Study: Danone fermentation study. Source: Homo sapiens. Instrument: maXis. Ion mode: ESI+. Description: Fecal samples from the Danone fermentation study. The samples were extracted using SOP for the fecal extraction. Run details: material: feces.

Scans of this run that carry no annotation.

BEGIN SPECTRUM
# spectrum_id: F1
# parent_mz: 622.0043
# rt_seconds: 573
m/e,intensity %
81.0622,64
117.1344,89
186.1948,62
215.2269,57
233.2629,55
247.9240,100
267.2809,55
273.2893,46
389.3987,57
438.4568,61
447.4649,66
467.4882,51
619.3174,62
619.6027,68
END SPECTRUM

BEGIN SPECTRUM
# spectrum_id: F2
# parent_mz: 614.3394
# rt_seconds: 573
m/e,intensity %
87.0763,23
99.1185,39
108.1268,56
115.1197,44
117.1360,100
137.1587,41
166.1895,43
175.2013,44
186.1929,25
195.8774,51
215.2289,55
233.2611,41
447.4614,27
505.5258,33
END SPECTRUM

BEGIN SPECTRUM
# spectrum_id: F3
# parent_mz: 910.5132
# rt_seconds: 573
m/e,intensity %
87.0784,57
99.1188,55
101.1332,30
108.1263,28
115.1185,52
117.1345,92
137.1600,34
157.1816,38
159.1987,22
175.1988,88
204.2310,24
233.2640,100
262.2947,32
291.3253,32
END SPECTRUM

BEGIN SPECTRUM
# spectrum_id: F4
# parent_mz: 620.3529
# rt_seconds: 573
m/e,intensity %
117.1351,91
175.1989,65
186.1959,66
244.2567,53
247.9227,100
267.2741,58
302.3221,66
351.3614,65
380.3887,60
389.3982,70
409.4263,88
447.4610,90
467.4880,57
563.5911,57
END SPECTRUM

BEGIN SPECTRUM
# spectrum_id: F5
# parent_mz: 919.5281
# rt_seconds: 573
m/e,intensity %
99.1174,53
101.1337,47
117.1349,100
175.1989,86
244.2611,65
273.2915,76
302.3230,54
447.4635,52
563.5916,53
621.6544,65
679.7200,54
737.7830,53
916.9722,80
917.4721,89
END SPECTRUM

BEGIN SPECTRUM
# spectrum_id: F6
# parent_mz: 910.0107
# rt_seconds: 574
m/e,intensity %
87.0775,29
99.1167,41
101.1343,25
108.1266,28
115.1182,45
117.1355,84
157.1796,27
159.1984,32
175.1991,88
204.2321,29
233.2637,100
262.2948,30
291.3273,51
320.3591,25
END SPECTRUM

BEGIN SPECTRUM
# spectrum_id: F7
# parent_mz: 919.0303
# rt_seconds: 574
m/e,intensity %
117.1360,100
175.1987,88
233.2641,54
244.2585,54
273.2904,64
302.3226,59
389.4024,54
505.5294,61
621.6572,54
679.7180,95
737.7856,74
795.8491,68
916.9708,74
917.4708,73
END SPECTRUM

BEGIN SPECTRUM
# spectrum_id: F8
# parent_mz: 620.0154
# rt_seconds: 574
m/e,intensity %
81.0615,59
99.1183,49
117.1348,72
215.2285,51
233.2613,52
247.9252,80
248.2578,47
273.2896,46
389.4010,82
409.4209,60
438.4569,46
447.4626,100
496.5183,50
505.5258,67
END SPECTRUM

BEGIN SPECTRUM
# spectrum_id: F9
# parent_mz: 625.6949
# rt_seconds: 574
m/e,intensity %
81.0621,58
99.1170,61
117.1345,68
247.9212,63
267.2799,62
273.2928,58
389.3995,65
438.4569,66
447.4663,100
467.4888,59
496.5160,59
505.5256,84
563.5887,64
621.6560,73
END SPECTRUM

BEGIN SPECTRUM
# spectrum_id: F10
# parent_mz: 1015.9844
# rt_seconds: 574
m/e,intensity %
930.5434,2
930.9592,2
931.0070,2
931.8181,2
931.9996,88
932.0850,3
932.5027,100
933.0046,48
933.5023,26
934.0029,7
934.5114,3
1011.5599,3
1012.0508,2
1012.5569,4
END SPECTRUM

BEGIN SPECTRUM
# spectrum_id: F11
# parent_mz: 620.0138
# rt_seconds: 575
m/e,intensity %
81.0617,61
117.1347,83
175.1974,36
186.1934,67
233.2617,35
244.2599,37
247.9248,100
267.2809,91
380.3907,39
389.3968,54
409.4241,57
438.4553,39
447.4631,59
467.4883,46
END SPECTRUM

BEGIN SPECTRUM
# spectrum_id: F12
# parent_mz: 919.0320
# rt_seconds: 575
m/e,intensity %
99.1178,45
117.1350,100
175.1988,81
233.2635,46
244.2583,58
273.2908,86
505.5263,56
563.5909,49
621.6577,44
679.7171,48
737.7800,46
795.8432,44
916.9729,54
917.4750,64
END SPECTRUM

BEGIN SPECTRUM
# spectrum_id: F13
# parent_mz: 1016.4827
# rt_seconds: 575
m/e,intensity %
337.2401,2
679.7120,2
930.9601,3
931.4694,2
931.8691,2
931.9990,100
932.3969,3
932.5006,78
933.0033,60
933.1663,2
933.4995,19
934.0129,8
934.5125,2
1012.0128,2
END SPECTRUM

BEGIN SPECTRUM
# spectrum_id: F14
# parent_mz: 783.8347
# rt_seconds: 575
m/e,intensity %
87.0772,16
99.1151,9
101.1353,10
200.1954,9
233.2627,11
296.3048,8
447.4731,8
679.7204,7
780.0828,6
781.2017,12
781.4974,20
781.8364,25
782.1784,24
783.8300,100
END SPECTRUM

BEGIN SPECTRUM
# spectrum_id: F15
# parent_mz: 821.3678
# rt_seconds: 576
m/e,intensity %
115.1183,11
117.1366,9
157.1798,10
175.1991,9
235.2579,8
337.2301,14
407.4566,7
764.4777,17
764.8165,18
765.1578,18
818.3899,33
818.8880,38
819.3922,28
821.3708,100
END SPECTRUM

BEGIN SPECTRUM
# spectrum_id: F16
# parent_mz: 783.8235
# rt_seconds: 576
m/e,intensity %
87.0768,20
244.2550,9
313.3187,10
337.2416,13
403.9318,10
554.5839,9
555.0944,10
584.1093,8
779.8221,10
780.8096,24
781.5116,14
781.8288,19
782.1782,33
783.8297,100
END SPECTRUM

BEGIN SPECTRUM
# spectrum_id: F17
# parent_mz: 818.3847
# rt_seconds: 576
m/e,intensity %
87.0770,16
157.1806,29
337.2326,49
764.4800,30
764.8228,34
765.1616,26
769.2798,17
797.8552,26
798.3334,16
814.8381,100
815.3483,60
815.8441,64
816.3738,63
818.3845,62
END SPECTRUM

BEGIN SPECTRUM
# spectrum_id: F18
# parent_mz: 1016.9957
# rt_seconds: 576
m/e,intensity %
264.9525,2
337.2298,3
447.4849,2
930.9783,5
931.4866,6
931.5834,2
931.9998,90
932.5040,100
932.8880,2
933.0080,47
933.4997,16
933.9957,4
934.4940,4
1012.5643,2
END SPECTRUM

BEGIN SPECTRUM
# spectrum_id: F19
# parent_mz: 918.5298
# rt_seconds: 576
m/e,intensity %
101.1335,61
117.1345,100
175.1980,89
244.2588,58
273.2919,69
302.3235,68
447.4651,59
505.5275,61
563.5886,52
621.6516,65
679.7198,72
737.7820,62
795.8441,51
916.9725,68
END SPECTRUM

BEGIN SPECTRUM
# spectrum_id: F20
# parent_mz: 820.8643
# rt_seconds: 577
m/e,intensity %
99.1168,10
117.1359,11
157.1811,5
175.1964,11
235.2500,7
337.2389,5
764.4889,6
764.8229,13
765.4927,7
797.8486,8
798.3572,6
818.3869,27
818.8932,27
820.8684,100
END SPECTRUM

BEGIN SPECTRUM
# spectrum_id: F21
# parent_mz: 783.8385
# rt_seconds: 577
m/e,intensity %
87.0767,9
99.1165,15
157.1809,7
175.1982,7
325.6696,6
389.4025,9
641.6678,6
777.8344,7
780.8183,7
781.5022,20
781.8328,16
781.9271,6
782.1767,39
783.8347,100
END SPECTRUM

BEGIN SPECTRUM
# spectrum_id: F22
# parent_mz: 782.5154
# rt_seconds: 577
m/e,intensity %
87.0776,48
101.1357,23
186.2078,24
203.2010,31
233.2661,26
325.3398,28
365.2741,40
447.4593,22
467.4793,28
737.7780,22
746.4864,29
779.8278,48
780.8239,36
782.5118,100
END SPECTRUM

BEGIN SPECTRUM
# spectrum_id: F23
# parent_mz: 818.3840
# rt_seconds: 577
m/e,intensity %
117.1365,22
157.1820,24
175.1998,31
337.2334,43
764.4710,22
764.8131,33
798.3633,24
814.5303,16
814.8477,100
815.3422,70
815.8518,76
816.3771,52
816.8680,20
818.3909,72
END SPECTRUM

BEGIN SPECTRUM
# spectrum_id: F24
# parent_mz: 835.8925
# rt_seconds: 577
m/e,intensity %
99.1184,16
117.1344,16
157.1836,17
175.1971,20
186.1952,13
344.6951,16
467.4869,13
563.5883,22
783.5072,13
783.8295,23
784.5166,15
833.4198,24
833.9247,19
835.8973,100
END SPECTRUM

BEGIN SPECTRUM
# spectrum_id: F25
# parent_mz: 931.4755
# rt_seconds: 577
m/e,intensity %
87.0766,9
117.1351,8
389.3962,9
447.4657,10
505.5278,11
563.5896,13
621.6537,16
679.7196,11
737.7786,14
795.8459,11
928.4928,20
928.9986,23
929.5193,100
931.4766,74
END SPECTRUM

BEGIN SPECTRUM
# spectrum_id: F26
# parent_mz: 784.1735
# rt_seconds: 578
m/e,intensity %
87.0760,7
99.1181,8
117.1351,7
380.3959,5
438.4563,7
496.5219,8
737.7825,6
777.5155,5
780.8188,6
781.4964,13
781.8326,14
782.1816,19
782.5148,27
784.1676,100
END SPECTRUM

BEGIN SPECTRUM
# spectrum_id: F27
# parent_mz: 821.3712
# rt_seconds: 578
m/e,intensity %
99.1185,8
117.1346,8
157.1791,11
215.2446,6
293.8196,6
337.2293,7
764.8149,14
797.8528,7
798.3696,10
817.9362,6
818.3952,25
818.8888,23
819.3873,12
821.3704,100
END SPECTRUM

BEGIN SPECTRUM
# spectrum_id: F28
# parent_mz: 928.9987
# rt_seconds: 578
m/e,intensity %
87.0772,72
117.1359,36
175.1974,35
447.4660,60
505.5281,33
563.5900,45
621.6560,71
679.7183,69
737.7822,60
795.8504,57
907.9602,37
908.9669,37
927.0339,35
928.9909,100
END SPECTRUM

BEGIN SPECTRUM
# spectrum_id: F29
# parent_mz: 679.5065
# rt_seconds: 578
m/e,intensity %
142.9925,6
337.2329,66
338.2396,12
365.2747,100
366.1958,2
366.2777,21
367.2766,5
380.3651,2
511.4771,3
646.8631,2
664.8741,2
676.2116,2
676.6926,2
677.6658,13
END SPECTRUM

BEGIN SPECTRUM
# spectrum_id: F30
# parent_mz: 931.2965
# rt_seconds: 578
m/e,intensity %
87.0611,11
117.1137,7
447.3834,7
563.4838,6
621.5396,11
679.5844,6
737.6413,10
853.7418,8
907.7880,7
908.2947,7
928.3200,23
928.8189,32
929.3429,73
931.2990,100
END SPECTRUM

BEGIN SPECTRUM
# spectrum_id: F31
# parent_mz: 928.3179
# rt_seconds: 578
m/e,intensity %
87.0605,90
447.3777,45
505.4279,70
563.4824,87
621.5333,86
679.5938,56
737.6440,75
795.6932,43
796.6981,41
853.7459,58
907.7881,71
908.2875,60
920.8327,39
928.3158,100
END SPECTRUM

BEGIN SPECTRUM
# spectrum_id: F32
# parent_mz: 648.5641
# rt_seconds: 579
m/e,intensity %
81.0448,3
117.1103,2
236.9967,3
255.0087,2
267.2299,4
302.2727,2
337.0960,3
337.1683,100
338.1692,11
564.3573,2
645.5779,1
646.5497,2
647.0594,3
648.5646,32
END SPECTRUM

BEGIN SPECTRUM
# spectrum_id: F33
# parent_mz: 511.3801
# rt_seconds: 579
m/e,intensity %
142.9660,100
160.9791,13
190.9445,6
254.2977,25
271.3239,9
276.0395,5
282.3325,31
283.3419,9
299.3659,7
310.3744,5
493.4795,5
508.6772,33
509.6043,27
509.6956,10
END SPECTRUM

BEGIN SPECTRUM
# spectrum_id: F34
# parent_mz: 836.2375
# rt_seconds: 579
m/e,intensity %
101.1160,12
117.1145,16
197.1508,11
337.1678,14
438.3683,22
525.4442,11
554.4844,17
783.6920,12
784.0244,22
784.3571,28
833.2609,18
833.7543,23
834.2567,10
836.2401,100
END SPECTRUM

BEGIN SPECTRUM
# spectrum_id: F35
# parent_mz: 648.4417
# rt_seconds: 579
m/e,intensity %
87.0450,2
91.0939,1
117.0889,2
157.1190,2
175.1303,2
233.1729,1
244.1693,2
248.1639,1
337.1050,100
338.1094,13
409.7658,2
447.2894,2
646.4339,3
648.4421,46
END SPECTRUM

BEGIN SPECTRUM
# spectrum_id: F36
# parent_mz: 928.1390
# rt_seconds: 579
m/e,intensity %
87.0437,34
175.1326,23
203.1230,17
313.1968,18
505.3301,20
563.3748,34
679.4640,23
737.5040,32
853.5810,15
907.6199,36
908.1138,26
925.6666,23
926.1659,25
928.1435,100
END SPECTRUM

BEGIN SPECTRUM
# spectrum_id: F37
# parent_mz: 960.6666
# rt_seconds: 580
m/e,intensity %
117.0898,6
331.2083,5
337.0936,4
447.2888,4
505.3318,3
563.3758,4
621.4165,4
679.4586,4
795.5410,7
931.6479,4
958.2016,17
958.6385,7
958.6912,16
960.6669,100
END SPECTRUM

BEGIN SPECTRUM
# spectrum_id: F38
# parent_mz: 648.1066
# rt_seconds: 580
m/e,intensity %
87.0433,2
117.0885,5
175.1319,4
215.1412,4
233.1751,2
248.1646,3
267.1799,5
305.8727,4
325.2185,3
337.1052,100
338.1068,10
389.2490,3
646.4608,6
648.1072,67
END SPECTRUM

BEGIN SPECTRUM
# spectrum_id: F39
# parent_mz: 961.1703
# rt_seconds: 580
m/e,intensity %
87.0443,2
117.0893,2
175.1325,3
503.3198,3
621.4265,2
679.4554,3
795.5428,3
957.1833,4
957.6788,6
958.1923,11
958.6829,17
959.1934,6
959.6533,23
961.1686,100
END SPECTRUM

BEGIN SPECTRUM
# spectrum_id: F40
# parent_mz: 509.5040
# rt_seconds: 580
m/e,intensity %
142.9385,61
253.2653,8
254.2482,100
255.2483,7
267.0405,4
271.2755,9
281.2983,25
282.2795,77
283.2866,14
299.3015,13
300.3122,5
310.3062,5
507.3587,6
509.5071,69
END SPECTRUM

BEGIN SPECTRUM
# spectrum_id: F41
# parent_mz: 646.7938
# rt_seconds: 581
m/e,intensity %
81.0299,7
117.0900,16
175.1267,9
186.1228,10
215.1481,11
233.1749,7
254.9567,8
305.8686,8
306.2015,7
337.1033,100
467.8078,6
505.3370,5
563.3712,7
646.7910,7
END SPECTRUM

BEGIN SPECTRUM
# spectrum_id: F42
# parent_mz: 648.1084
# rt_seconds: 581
m/e,intensity %
99.0802,4
117.0916,11
186.1221,3
244.1618,3
247.8293,5
267.1745,7
302.2094,5
337.1036,84
338.1078,10
409.2750,4
447.2882,3
621.4177,4
646.4506,8
648.1097,100
END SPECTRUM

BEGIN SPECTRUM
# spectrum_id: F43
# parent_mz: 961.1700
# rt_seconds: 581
m/e,intensity %
117.0919,3
503.3081,2
563.3749,3
621.4125,4
679.4492,3
737.4936,2
795.5461,3
853.5875,3
957.6774,5
958.1904,14
958.6896,19
959.1938,8
959.6619,19
961.1688,100
END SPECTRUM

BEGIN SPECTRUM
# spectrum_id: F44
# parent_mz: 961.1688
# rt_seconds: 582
m/e,intensity %
117.0894,2
505.3307,2
563.3774,2
679.4593,2
737.4972,3
795.5393,3
957.6783,3
958.0060,3
958.1904,18
958.6920,17
959.1243,3
959.1935,13
959.6614,16
961.1688,100
END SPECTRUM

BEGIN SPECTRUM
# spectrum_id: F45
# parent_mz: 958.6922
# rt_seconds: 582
m/e,intensity %
87.0419,12
117.0899,22
175.1321,22
291.2137,14
447.2948,19
563.3762,25
621.4238,18
679.4673,22
737.4938,20
738.4954,18
795.5432,19
853.5926,19
957.1861,15
958.6910,100
END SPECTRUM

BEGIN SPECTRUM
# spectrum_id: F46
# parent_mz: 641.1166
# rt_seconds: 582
m/e,intensity %
81.0308,47
117.0896,60
175.1330,60
247.8267,65
325.2003,99
337.1031,100
380.2473,51
389.2467,45
438.2877,51
447.2966,60
467.3109,61
496.3329,48
638.0898,73
638.4242,79
END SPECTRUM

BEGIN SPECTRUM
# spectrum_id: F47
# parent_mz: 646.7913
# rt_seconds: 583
m/e,intensity %
81.0322,13
99.0792,12
117.0906,18
175.1333,13
186.1254,12
247.8310,16
337.1036,100
389.2530,11
438.2876,14
447.2963,16
563.3734,12
621.4191,12
641.1188,11
646.7899,17
END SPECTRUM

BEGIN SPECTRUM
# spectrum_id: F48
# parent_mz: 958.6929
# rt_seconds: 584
m/e,intensity %
233.1725,7
505.3382,10
563.3768,7
621.4188,12
679.4568,12
737.5035,11
738.5016,7
795.5427,8
796.5442,6
853.5846,11
955.7076,7
956.2071,9
957.1864,12
958.6910,100
END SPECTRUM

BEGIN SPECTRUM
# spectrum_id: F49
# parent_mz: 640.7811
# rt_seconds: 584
m/e,intensity %
117.0894,98
244.1664,48
247.8337,49
267.1776,63
337.1033,52
380.2447,59
389.2491,78
409.2659,55
438.2830,58
447.2925,77
467.3075,60
505.3318,63
638.0922,100
638.4274,74
END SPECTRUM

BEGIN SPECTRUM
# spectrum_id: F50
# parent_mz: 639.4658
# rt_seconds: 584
m/e,intensity %
81.0303,39
117.0904,100
175.1335,48
233.1730,56
247.8294,43
267.1768,40
325.1995,61
337.1029,36
389.2461,39
409.2712,47
438.2864,52
447.2907,53
505.3381,50
563.3709,44
END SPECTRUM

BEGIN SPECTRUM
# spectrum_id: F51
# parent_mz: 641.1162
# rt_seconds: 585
m/e,intensity %
81.0310,62
117.0914,72
186.1251,100
267.1806,87
273.1857,66
380.2491,66
389.2497,81
409.2661,62
438.2921,73
447.2967,74
505.3321,79
638.0927,68
638.4288,70
638.7601,62
END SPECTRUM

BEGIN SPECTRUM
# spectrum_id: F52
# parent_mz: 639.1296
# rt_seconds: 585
m/e,intensity %
81.0298,64
117.0908,63
175.1341,68
186.1249,57
233.1750,50
267.1794,75
337.1065,73
389.2546,67
409.2672,78
438.2884,80
447.2944,100
563.3787,61
637.1860,58
637.4369,60
END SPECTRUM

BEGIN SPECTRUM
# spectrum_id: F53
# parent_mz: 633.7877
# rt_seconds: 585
m/e,intensity %
99.0810,24
108.0854,35
115.0714,24
117.0894,100
137.1027,47
166.1280,45
175.1345,47
186.1239,29
215.1455,36
233.1768,47
244.1703,37
389.2512,49
447.2958,24
631.4008,44
END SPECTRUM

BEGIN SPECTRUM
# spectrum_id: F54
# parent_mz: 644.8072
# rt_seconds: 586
m/e,intensity %
99.0808,54
117.0919,82
175.1322,56
186.1219,60
215.1434,47
267.1842,48
305.8708,61
389.2517,72
438.2870,77
447.2928,100
467.3143,54
505.3344,59
563.3782,74
621.4189,58
END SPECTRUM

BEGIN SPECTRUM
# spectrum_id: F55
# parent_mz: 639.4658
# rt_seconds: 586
m/e,intensity %
81.0310,67
117.0897,75
175.1322,59
233.1719,65
244.1649,59
247.8303,96
267.1768,69
273.1877,75
389.2536,74
409.2653,61
438.2929,56
447.2953,100
467.3109,56
505.3354,62
END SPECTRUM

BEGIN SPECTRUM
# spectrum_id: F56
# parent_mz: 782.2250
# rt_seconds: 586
m/e,intensity %
87.0440,59
115.0779,27
233.1749,40
325.2204,33
389.2465,30
409.2671,27
438.2882,26
467.3117,29
496.3310,42
679.4708,26
737.4987,31
779.5345,26
780.5616,34
782.2280,100
END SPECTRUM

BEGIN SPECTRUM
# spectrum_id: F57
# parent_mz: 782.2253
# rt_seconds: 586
m/e,intensity %
81.0318,14
117.0890,19
175.1330,17
244.1662,15
363.9204,15
438.2837,15
447.2961,15
525.3575,24
621.4113,15
679.4564,21
779.5222,16
780.2161,17
780.5457,14
782.2198,100
END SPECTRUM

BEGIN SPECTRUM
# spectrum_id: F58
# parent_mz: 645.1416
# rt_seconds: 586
m/e,intensity %
81.0309,38
117.0894,58
175.1317,51
186.1241,48
247.8289,91
267.1760,53
273.1856,39
305.8735,44
380.2484,38
438.2896,57
447.2954,100
505.3361,71
563.3779,84
621.4179,97
END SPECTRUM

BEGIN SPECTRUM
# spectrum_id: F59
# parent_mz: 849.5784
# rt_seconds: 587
m/e,intensity %
87.0438,6
99.0782,6
142.9382,6
157.1201,10
337.1200,7
826.5668,8
827.0793,12
827.5727,7
846.5847,6
846.9029,6
847.1002,27
847.2607,6
847.5920,29
849.5795,100
END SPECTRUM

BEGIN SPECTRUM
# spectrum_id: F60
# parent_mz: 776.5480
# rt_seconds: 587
m/e,intensity %
87.0442,39
99.0786,52
117.0916,100
175.1319,45
233.1744,42
267.1795,35
305.8851,36
409.2671,40
438.2928,41
447.2916,69
496.3302,40
525.3458,54
525.8536,44
554.3622,47
END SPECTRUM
